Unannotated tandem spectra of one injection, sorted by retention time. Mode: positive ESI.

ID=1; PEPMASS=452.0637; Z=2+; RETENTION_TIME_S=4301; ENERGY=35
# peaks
344.0447 100.0
344.5461 13.9
353.0499 53.8
353.5515 8.2
364.5581 4.9

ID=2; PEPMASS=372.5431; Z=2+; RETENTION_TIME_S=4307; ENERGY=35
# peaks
98.2683 14.4
115.5159 12.5
148.9361 12.3
171.8921 12.5
172.8125 14.2
222.0421 13.5
245.1851 18.6
255.2319 30.3
308.0150 18.0
329.2733 13.0
351.5337 33.0
352.0308 29.9
382.1626 13.6
450.5110 26.4
480.4983 25.4
480.8170 20.6
481.1324 43.7
502.5426 15.6
514.5764 13.2
517.3514 15.1
517.7189 100.0
518.0889 34.7
525.2639 15.6
525.7675 12.3
538.3430 15.0
560.1597 12.7
560.3238 54.9
560.7646 26.3
562.9547 30.1
613.6955 14.7
614.2778 37.6
614.3758 14.1
614.7402 21.5
626.2962 12.4
671.9604 15.1
673.2315 28.0

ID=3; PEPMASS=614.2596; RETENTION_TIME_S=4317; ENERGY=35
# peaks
200.0173 12.3
214.0986 15.9
217.0079 20.8
221.0347 12.8
280.0198 11.9
354.7119 15.0
354.7515 15.2
393.0685 15.2
403.3112 25.0
480.9323 12.8
517.3521 13.4
517.6036 16.1
517.7219 100.0
518.2253 14.6
518.5277 15.6
518.6147 12.5
518.7485 12.4
519.1023 21.3
519.2151 68.1
520.0970 28.9
520.3487 31.2
527.7034 17.0
527.7672 16.3
527.9812 23.3
552.7089 14.9
560.9109 16.5
561.1993 85.0
561.7812 16.0
562.0740 75.7
562.9523 49.6
600.2080 19.1
600.4556 14.1
612.2582 13.7
612.4354 14.0
614.2637 32.3

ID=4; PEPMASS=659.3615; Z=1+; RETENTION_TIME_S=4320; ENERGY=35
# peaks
208.2365 24.8
301.9530 35.9
342.1841 21.2
394.9725 32.3
425.2833 75.0
426.8585 30.5
478.5338 20.2
479.3037 51.4
479.8559 33.9
480.9164 41.0
481.1386 76.9
483.7204 60.0
510.7448 31.9
515.6129 27.5
515.6730 26.3
515.7841 23.2
516.2286 40.2
516.9733 58.6
517.5941 46.3
518.0952 48.9
518.5594 23.5
518.8410 83.0
519.2159 89.1
520.0818 23.9
520.3376 25.6
520.4565 22.2
520.7157 43.9
536.9186 20.6
560.3277 59.5
562.0770 100.0
562.9561 55.7
588.8396 21.5
589.0544 23.1
610.5699 84.4
613.6998 65.4
617.1450 26.5

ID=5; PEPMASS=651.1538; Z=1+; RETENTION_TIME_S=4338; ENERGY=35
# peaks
271.0605 93.7
425.2672 6.8
433.1145 9.4
475.1237 7.7
480.4906 4.9
481.1350 6.3
516.9761 8.8
517.7194 10.8
519.1147 100.0
559.4520 4.6
562.9512 5.5
563.8363 4.7
565.1588 9.7
614.2682 14.5
614.7409 8.4
615.7887 5.2

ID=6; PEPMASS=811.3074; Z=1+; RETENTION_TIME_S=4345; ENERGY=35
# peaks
256.0050 14.9
257.1214 15.5
269.8401 18.5
310.9986 17.7
346.2401 14.8
398.8917 15.9
425.2817 28.5
426.4974 15.5
448.2708 14.7
469.9720 16.7
470.8638 15.9
479.8528 33.0
483.7220 30.1
516.9763 56.1
517.7230 41.6
519.2131 84.9
520.3408 28.7
540.2012 15.1
560.3240 58.1
561.6382 23.0
562.0735 43.1
562.9564 100.0
584.3264 23.9
610.5638 17.3
614.0472 19.1
614.2906 73.8
614.7393 64.3
671.9659 32.6
673.2319 41.1
677.0237 39.3
690.6005 17.7
690.8190 20.4
691.0044 36.6
753.8867 17.3
789.5605 15.6
805.7552 18.6

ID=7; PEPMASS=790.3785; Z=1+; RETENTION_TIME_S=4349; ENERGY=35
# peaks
246.2628 12.8
248.2975 12.3
302.7639 12.3
316.1531 14.5
422.3046 21.5
436.4673 14.4
438.1379 12.4
449.9416 18.1
480.8710 16.1
481.1339 31.1
481.7774 25.1
483.7209 25.6
518.5911 12.0
519.2169 30.3
520.7166 22.6
522.7969 16.3
522.9897 13.3
569.1764 13.4
581.6254 12.7
582.2123 20.4
610.2681 13.0
610.5737 39.3
613.6900 29.0
614.2527 100.0
614.3454 17.9
614.6028 12.0
614.7377 30.3
620.1807 22.2
623.7097 13.6
624.2211 15.6
672.9202 16.0
673.2213 46.1
677.0245 39.2
734.5931 14.7
747.0936 41.5
750.2072 66.3

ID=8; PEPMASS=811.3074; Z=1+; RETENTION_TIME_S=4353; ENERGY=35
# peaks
264.0378 18.1
425.2731 37.8
427.2672 23.0
429.2065 17.3
459.2237 18.5
459.4509 17.7
480.1729 33.9
481.2361 18.2
505.7802 18.3
506.1061 20.6
506.1870 19.4
511.0517 19.9
511.1911 21.4
516.9776 76.1
517.7191 69.7
519.2134 57.6
520.7151 37.9
536.3224 21.6
536.6355 20.8
560.1479 17.5
561.1987 88.2
562.0745 79.3
562.5092 21.6
562.8952 23.4
562.9652 22.0
564.2642 21.1
573.3215 23.6
607.7920 19.9
613.5104 19.4
613.6973 33.7
614.2842 47.7
614.7420 100.0
650.3745 49.9
677.0216 47.4
750.2089 88.4
790.7258 25.3

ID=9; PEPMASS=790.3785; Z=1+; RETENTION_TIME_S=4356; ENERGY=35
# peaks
327.7443 26.5
358.4425 15.0
395.4435 15.1
451.5421 17.4
466.2358 23.4
481.1371 34.9
481.9916 17.6
499.9070 18.6
500.0086 16.7
502.5886 21.4
515.1759 15.8
515.4521 17.5
516.9745 39.7
517.3533 21.0
517.5895 26.0
518.8403 54.3
519.5814 28.4
520.2148 22.9
559.6274 18.1
559.7325 14.4
560.3258 66.4
562.0738 33.2
572.7780 15.2
572.8783 14.9
573.1073 18.1
613.6879 33.2
614.2465 100.0
614.7419 66.6
618.3822 14.4
628.2463 17.7
674.5048 25.8
677.0258 80.5
712.3287 19.6
747.0864 40.7
750.9957 19.0
751.7762 27.8

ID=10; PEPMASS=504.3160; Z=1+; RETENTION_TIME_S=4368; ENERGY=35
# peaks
142.9953 55.3
153.0652 37.6
212.0854 83.1
283.9642 56.7
307.1830 35.9
307.2354 39.1
307.3669 33.8
358.9218 49.0
372.7733 37.0
374.3467 50.2
394.8577 55.0
445.0063 38.0
448.2744 100.0
455.4500 72.5
455.5242 38.1
455.8381 47.8

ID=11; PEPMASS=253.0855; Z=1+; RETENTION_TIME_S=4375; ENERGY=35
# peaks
151.0389 7.6
253.0856 100.0

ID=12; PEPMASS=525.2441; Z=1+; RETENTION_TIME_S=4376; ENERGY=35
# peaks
142.1791 8.4
150.1844 8.5
188.1583 8.2
188.1864 8.1
208.8504 12.0
289.1476 22.6
311.9359 9.3
348.8391 7.7
349.1686 29.5
372.9558 10.4
375.2625 14.6
381.2225 8.1
385.1862 14.6
396.9863 7.6
398.0971 21.8
399.1017 100.0
408.1075 15.5
425.2670 18.8
428.7979 9.8
428.8857 10.2
469.7086 10.4
469.8084 7.9
479.8534 14.2
480.1725 25.7
480.2932 15.7
480.3343 8.9
481.1370 30.6
504.5981 7.6
504.8669 14.8
516.7325 8.6
516.7900 7.7
516.8914 9.7
517.3459 11.0
517.7227 41.5
518.4702 21.4
518.8406 22.9

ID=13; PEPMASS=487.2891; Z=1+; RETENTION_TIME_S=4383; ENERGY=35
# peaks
120.1552 30.9
122.8539 27.6
122.8696 24.8
134.1350 18.5
134.1467 22.5
136.8492 19.8
195.7766 27.0
195.8275 43.5
195.8458 19.9
227.8592 44.5
300.2199 38.6
300.2399 18.9
302.1920 20.4
315.2581 26.5
389.7470 48.4
403.6541 22.6
406.3323 22.2
409.2224 25.0
437.6979 22.1
437.7354 21.7
481.1366 100.0
482.7458 20.6

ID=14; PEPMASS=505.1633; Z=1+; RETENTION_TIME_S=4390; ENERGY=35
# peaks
128.8894 23.3
130.8936 35.3
182.2247 25.8
182.2369 27.1
239.2948 29.2
366.0804 28.7
366.1232 25.5
388.9332 29.2
388.9589 32.9
389.0696 34.5
389.6637 33.3
389.7601 27.0
389.8926 23.1
389.9346 39.1
481.1393 100.0
484.0497 27.3
494.5676 24.7

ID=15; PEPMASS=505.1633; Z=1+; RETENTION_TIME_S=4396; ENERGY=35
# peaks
164.9716 20.4
175.7866 20.7
195.0387 19.8
197.0881 18.8
229.7838 22.8
253.0875 83.4
253.9921 18.7
254.0017 21.5
267.8957 20.8
267.9962 26.8
320.9652 18.5
327.6866 18.3
327.7232 36.4
375.8430 18.8
393.7465 18.1
393.7897 26.7
394.8688 24.8
398.0989 100.0
409.3676 21.0
420.9916 18.2
421.2674 22.6
426.8188 19.4
426.8546 21.3
443.7631 31.6
447.3775 23.9
449.3793 25.0
460.6655 24.1
468.1797 25.4
479.7775 20.6
479.8505 42.0
481.1410 79.2
481.7795 48.0
482.1065 74.0
502.5027 21.0

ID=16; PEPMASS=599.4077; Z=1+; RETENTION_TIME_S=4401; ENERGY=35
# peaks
185.9486 13.8
190.0586 15.3
202.2321 16.6
216.7721 19.6
216.7878 16.4
235.9301 20.7
330.1134 17.6
394.9919 14.2
425.2830 28.5
451.2908 14.5
451.4073 31.0
451.6873 22.1
479.7475 17.3
479.8478 43.4
480.1658 30.2
481.1382 46.2
482.4228 25.9
505.8829 28.4
506.4572 21.8
516.5820 21.5
516.9746 85.4
517.2146 17.2
517.7933 16.3
517.8193 17.0
518.8379 68.1
518.9164 15.6
534.5908 31.0
552.7808 17.0
560.7686 38.1
560.9213 15.4
561.0449 24.5
562.0661 100.0
562.9566 64.8
563.0372 14.2
581.3915 19.7
581.5870 15.1

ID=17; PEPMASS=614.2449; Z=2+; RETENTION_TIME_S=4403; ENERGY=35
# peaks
301.3468 23.4
368.5677 41.7
425.2670 32.3
480.8186 28.8
481.1294 26.6
516.9757 100.0
517.6035 18.9
517.8440 21.5
519.2158 63.2
519.5887 35.6
520.7175 29.2
552.9525 19.3
560.3280 60.6
560.9796 20.2
562.0735 80.0
562.9559 37.4
610.3330 23.1
610.5604 24.2
612.6459 29.9
615.7967 38.5
625.9182 18.9
664.7577 27.5
670.7081 22.9
671.9755 34.9
677.0236 39.7
748.6517 62.8
750.2115 50.8
767.0112 18.9
896.2810 27.0
959.6838 60.6
962.2552 93.7
964.0078 19.8
964.8403 94.1
1105.6514 68.6
1122.3855 50.7
1127.6257 23.8

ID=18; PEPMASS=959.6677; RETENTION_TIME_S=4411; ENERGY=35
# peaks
312.1223 16.4
383.8237 19.2
414.9871 17.0
451.0707 33.6
480.4958 20.8
481.7786 23.6
482.0372 19.8
493.5469 19.6
497.5063 18.3
517.5892 27.6
517.7217 76.4
518.7231 16.7
518.8376 51.7
519.2122 67.8
520.2180 17.5
520.3406 25.8
520.4878 19.3
533.6293 17.1
542.1442 20.8
552.9106 16.9
560.3237 67.1
560.3901 18.6
561.6335 20.9
562.9551 39.1
611.9579 16.6
612.6503 74.9
614.2738 100.0
614.7448 91.3
675.7496 66.6
690.9545 28.4
747.0881 45.1
783.2480 20.2
843.1019 79.6
846.0117 17.3
921.4093 41.2
921.7000 16.1

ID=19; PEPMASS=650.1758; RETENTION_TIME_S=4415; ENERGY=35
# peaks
275.8274 15.9
311.8551 9.9
311.8774 10.5
327.7374 17.2
403.9396 12.4
425.2720 27.9
450.5057 22.1
481.1330 40.0
481.8827 15.2
502.5400 10.5
516.8542 13.1
516.9758 51.3
517.3509 20.2
518.8439 46.8
519.2158 50.5
519.3435 24.4
520.2166 20.7
520.3115 14.9
520.3448 16.0
520.6391 10.6
520.7203 23.1
520.8301 16.7
527.3370 10.6
535.7826 12.0
535.8669 12.8
543.3520 10.6
560.3205 28.9
560.7578 27.6
562.3810 15.7
562.5318 24.6
562.9570 100.0
612.6494 64.6
614.2756 85.1
614.7448 57.2
616.2936 10.4
616.4177 22.3

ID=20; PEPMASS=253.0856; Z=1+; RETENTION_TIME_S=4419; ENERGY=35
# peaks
151.0389 8.0
253.0856 100.0

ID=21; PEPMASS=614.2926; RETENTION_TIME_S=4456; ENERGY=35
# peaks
163.8267 10.0
163.8416 9.5
163.8457 11.6
163.8630 10.2
163.8717 10.8
163.8790 14.6
182.9159 14.2
191.9680 11.2
206.2615 13.9
327.7426 31.6
368.4055 11.6
398.6853 9.6
398.7212 9.6
448.2550 9.7
454.3820 10.3
468.2275 11.5
468.2937 11.4
476.3207 10.3
479.8572 33.2
480.1707 13.1
493.3418 9.8
502.6664 11.5
511.6573 12.1
516.8607 10.1
517.7188 100.0
520.0872 25.0
520.3444 20.6
520.7162 24.9
552.6545 11.5
552.7763 10.3
558.6000 22.7
560.9590 16.6
561.9850 14.2
562.0730 60.0
562.9534 66.1
564.7418 23.0

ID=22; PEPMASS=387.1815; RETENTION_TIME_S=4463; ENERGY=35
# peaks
102.0760 20.6
102.0776 19.6
132.8597 21.1
134.8656 19.1
142.1565 18.9
148.8829 25.1
148.8876 23.3
188.0739 19.8
188.1077 30.3
188.1160 31.7
203.7924 22.6
263.0917 65.0
267.9585 34.8
281.1023 100.0
318.1412 50.4
355.1524 84.1

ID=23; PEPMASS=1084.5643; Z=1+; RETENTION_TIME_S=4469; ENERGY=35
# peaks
403.9044 4.5
425.2781 7.8
483.7238 10.3
490.2965 6.9
494.6764 4.8
516.9734 13.9
518.0920 4.6
518.4650 9.4
518.8397 7.5
560.3257 13.5
561.2017 7.1
561.5922 5.2
562.0828 8.7
562.9554 18.1
612.6501 18.9
614.2758 28.1
614.7451 10.8
702.4189 4.7
746.0132 4.6
747.1107 4.1
775.4564 33.4
793.4716 38.2
794.3649 4.4
846.0838 9.4
847.0729 4.9
847.4753 8.2
868.6519 4.0
904.5036 9.9
922.5154 100.0
955.5315 12.4
964.8359 18.6

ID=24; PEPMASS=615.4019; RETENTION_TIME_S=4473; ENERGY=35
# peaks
208.8321 4.1
219.9226 5.8
221.1536 12.6
250.0461 5.0
268.7592 6.3
394.9079 7.0
425.2975 10.3
450.5049 13.0
480.4936 9.8
486.4212 5.3
501.0250 7.1
502.3076 6.5
502.4270 6.2
502.4919 4.5
511.6979 4.4
516.9734 21.1
517.5985 6.3
518.8391 7.4
519.2133 26.5
519.4885 7.4
519.5792 10.4
523.3439 100.0
523.6020 4.2
523.6489 5.4
536.3378 4.2
561.6236 9.4
562.0736 19.6
562.9559 20.5
579.3881 8.9
597.3957 27.2
612.6506 25.5
612.7946 4.6
613.5267 5.3
613.6956 11.1

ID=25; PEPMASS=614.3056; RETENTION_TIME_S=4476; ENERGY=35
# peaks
163.8724 25.3
163.8787 26.5
170.9934 18.0
198.2454 22.1
198.9437 18.4
217.8601 24.2
235.1064 19.6
312.9928 27.6
393.0182 21.1
394.7100 36.2
479.5741 26.7
479.8549 24.8
480.4911 20.7
480.5671 28.4
480.8124 25.5
481.1356 74.3
516.2372 52.8
516.6727 26.5
516.8564 18.0
516.9792 52.1
518.4665 54.8
518.8433 55.5
519.2126 47.4
520.5229 19.0
520.5851 19.5
520.6458 20.8
520.7180 39.4
559.1971 22.7
559.4576 30.0
560.1656 26.5
562.0770 93.4
562.9547 100.0
563.0713 19.3
581.8400 18.5
600.0756 18.9
600.4482 20.2

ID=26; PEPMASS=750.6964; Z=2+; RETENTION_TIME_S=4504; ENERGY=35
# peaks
210.5950 29.0
229.8869 27.8
327.7422 26.3
338.6204 27.6
425.2775 50.7
435.9574 26.7
481.1362 87.7
517.7201 55.2
518.0939 58.8
518.4707 34.1
519.2187 63.4
552.5854 28.1
562.9521 76.8
564.7226 31.8
610.5648 45.3
614.2725 81.1
614.7456 54.8
671.9673 68.9
677.0295 74.4
690.9420 26.2
718.9954 25.4
747.0886 68.7
840.1717 58.4
847.0700 71.1
863.4381 25.6
957.1406 33.4
959.6707 51.9
960.9743 32.5
964.8387 26.7
966.1156 52.2
967.4473 53.4
992.0869 25.3
1105.6510 53.6
1120.6134 100.0
1127.1154 25.7
1127.6698 63.8

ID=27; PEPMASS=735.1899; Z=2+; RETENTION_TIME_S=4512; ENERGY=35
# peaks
272.4417 16.9
425.2798 20.9
445.7798 14.8
457.3777 14.6
480.4916 30.2
507.6101 19.3
516.3045 14.9
516.9763 55.8
517.6023 15.7
518.0945 24.7
518.8379 14.5
519.2152 52.3
520.7164 21.3
560.3243 42.1
562.0754 60.5
563.8353 32.6
609.5432 20.3
610.5725 27.5
614.2874 100.0
614.7460 47.9
673.2233 41.7
747.0981 46.3
748.6443 24.6
839.0417 15.3
839.1592 33.4
846.0674 28.2
929.4771 18.9
962.2525 18.1
1014.1705 15.8
1026.3766 18.8
1057.8943 14.8
1105.6919 33.6
1124.1245 61.7
1125.8770 46.2
1139.9125 14.8
1294.8419 15.8

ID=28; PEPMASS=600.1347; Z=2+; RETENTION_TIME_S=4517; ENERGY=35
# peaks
368.5663 4.5
456.5949 12.9
457.0927 100.0
465.6079 4.2
481.7819 6.1
515.3184 13.8
516.3243 4.3
519.2109 9.2
562.0735 10.8
562.9553 4.3
564.7155 6.4
614.2670 14.7
673.2229 8.1
677.0161 5.6
747.0974 5.3
843.1005 10.5
846.0588 4.3
847.0716 4.9
964.8287 13.3
967.4149 5.0
1105.6841 4.8
1124.1111 9.7

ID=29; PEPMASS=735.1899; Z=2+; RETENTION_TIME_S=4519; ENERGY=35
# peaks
278.6548 19.5
321.9230 18.4
368.5729 54.9
392.4215 17.9
400.7083 19.6
496.5486 20.3
515.9350 21.3
516.9767 89.9
520.3401 44.8
560.3251 56.4
561.1977 89.3
561.6366 29.3
562.9556 44.8
573.5003 19.3
610.5674 35.3
613.6979 30.5
614.2784 77.1
673.2296 62.5
677.0239 45.8
690.4879 24.5
699.1640 22.3
749.4075 18.7
750.2060 98.3
845.0601 39.4
846.0679 44.2
847.0726 48.8
959.9186 22.4
964.8290 56.5
967.4276 26.2
1120.6178 100.0
1122.3781 73.9
1124.1135 78.3
1145.6213 25.1
1196.0416 18.0
1295.8624 19.7
1299.3823 23.0

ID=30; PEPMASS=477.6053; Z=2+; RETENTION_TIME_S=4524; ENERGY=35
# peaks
121.8305 29.4
286.0847 41.4
327.7229 31.7
368.5476 25.3
368.5865 40.8
404.9445 26.1
425.2863 40.1
448.5441 32.0
456.5962 37.4
481.1386 76.7
502.5610 39.4
516.2280 35.7
516.9768 46.5
518.8405 42.6
519.2133 100.0
520.0928 30.4
520.7136 30.7
552.8176 51.8
559.4561 30.8
559.8943 29.4
560.3261 90.1
562.9570 72.7
563.8358 47.0
614.2440 57.4
614.7437 50.3
615.7984 34.5
642.1276 26.9
669.1052 91.1
677.0262 38.0
748.6395 40.9
751.0013 33.5
839.1682 41.9
840.1467 28.9
841.1270 28.5
847.0643 51.3
921.4321 31.8

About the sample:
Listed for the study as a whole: Petroselinum crispum, blank sample
MS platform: LTQ-FT (Thermo Fisher Scientific)
This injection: organism: Petroselinum crispum; tissue: shoot; treatment: cultivation shelf grown; cultivar: Paramount
Study: LC-MS analysis of parsley
